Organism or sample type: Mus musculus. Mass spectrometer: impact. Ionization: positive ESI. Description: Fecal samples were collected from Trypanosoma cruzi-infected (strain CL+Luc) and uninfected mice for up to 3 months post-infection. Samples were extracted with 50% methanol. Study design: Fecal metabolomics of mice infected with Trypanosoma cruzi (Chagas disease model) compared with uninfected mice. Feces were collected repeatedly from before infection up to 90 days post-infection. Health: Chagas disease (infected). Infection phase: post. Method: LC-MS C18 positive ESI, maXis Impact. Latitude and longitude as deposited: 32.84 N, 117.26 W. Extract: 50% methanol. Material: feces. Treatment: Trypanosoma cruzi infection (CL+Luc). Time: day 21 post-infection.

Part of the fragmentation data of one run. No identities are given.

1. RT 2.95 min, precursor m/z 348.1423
#m/z  Relative
86.1017  905
105.0612  884
120.0832  1234
129.1071  1643
132.0480  4373
133.0540  743
136.0800  1416
176.0746  931
208.0464  1142
216.1210  720
244.1118  3252
248.1415  2073
330.1218  10000
331.1276  1650

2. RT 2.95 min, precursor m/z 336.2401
#m/z  Relative
84.0859  879
107.0533  2900
114.0954  1318
136.0796  969
143.1215  876
146.0645  1807
188.0741  2576
206.1212  10000
207.1240  1442
234.1280  1204
261.1281  931
279.1369  1578
319.2046  3408
334.2172  1885

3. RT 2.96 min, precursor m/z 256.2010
#m/z  Relative
96.0848  577
108.0846  735
124.1167  412
192.1798  501
220.1730  6128
221.1763  609
238.1837  10000
239.1868  1184

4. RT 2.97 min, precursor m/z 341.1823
#m/z  Relative
84.0848  1401
86.1013  2018
108.0490  10000
109.0523  1394
122.0647  3247
126.0586  5078
136.0802  1320
137.0629  1487
138.0592  4001
148.0438  1284
166.0537  7021
251.1414  2720
297.1470  9443
298.1522  1281

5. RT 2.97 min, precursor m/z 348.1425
#m/z  Relative
86.1012  1020
105.0625  604
120.0852  839
129.1060  1131
132.0488  6006
133.0555  600
155.0876  629
176.0768  723
244.1110  4312
245.1139  717
248.1417  1412
249.1237  745
330.1224  10000
331.1225  1229

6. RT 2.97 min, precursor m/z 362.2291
#m/z  Relative
85.0335  7016
95.0897  6307
109.1065  2673
120.0868  1805
137.1006  7785
138.1016  1852
139.0801  3857
144.1052  3096
155.1115  3312
165.0951  7708
239.1326  10000
264.1640  2100
330.1246  2787
348.1317  3022

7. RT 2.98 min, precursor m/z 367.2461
#m/z  Relative
84.0857  1709
110.0739  1028
120.0850  793
130.0914  1519
153.1062  749
179.1222  8179
182.0857  1163
236.1314  1425
262.1956  2610
308.2021  1707
330.1230  2382
348.1333  2179
350.2097  10000
351.2120  1153

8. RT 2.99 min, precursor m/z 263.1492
#m/z  Relative
70.0703  589
84.0856  498
103.0592  1462
116.0748  2421
120.0852  10000
121.0884  823

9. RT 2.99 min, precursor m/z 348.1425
#m/z  Relative
86.1013  619
105.0622  907
129.1067  712
132.0482  4971
136.0798  476
176.0753  620
211.0881  492
216.1164  732
244.1110  4663
245.1143  703
248.1426  1499
313.0965  599
330.1228  10000
331.1246  1433

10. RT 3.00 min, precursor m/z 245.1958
#m/z  Relative
84.0846  1489
86.1016  10000
87.1034  732
102.0959  623
107.0544  505
110.0745  980
120.0842  1089
130.0896  749
140.0552  749
155.1230  1547
194.0737  718
209.1035  823
225.0795  801
243.0912  610

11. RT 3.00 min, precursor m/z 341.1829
#m/z  Relative
86.1010  2399
108.0484  8242
109.0518  851
122.0647  2969
126.0593  6587
138.0589  3394
148.0426  859
156.0815  894
166.0537  9126
167.0579  897
170.1217  927
251.1411  2488
297.1480  10000
298.1509  1282

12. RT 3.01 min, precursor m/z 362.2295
#m/z  Relative
84.0853  1116
85.0339  6037
95.0900  7060
109.1050  3562
120.0847  1007
137.0998  7575
139.0796  3644
144.1062  2583
147.0815  1108
155.1108  3077
165.0949  10000
183.1062  2466
239.1313  8089
330.1249  1299
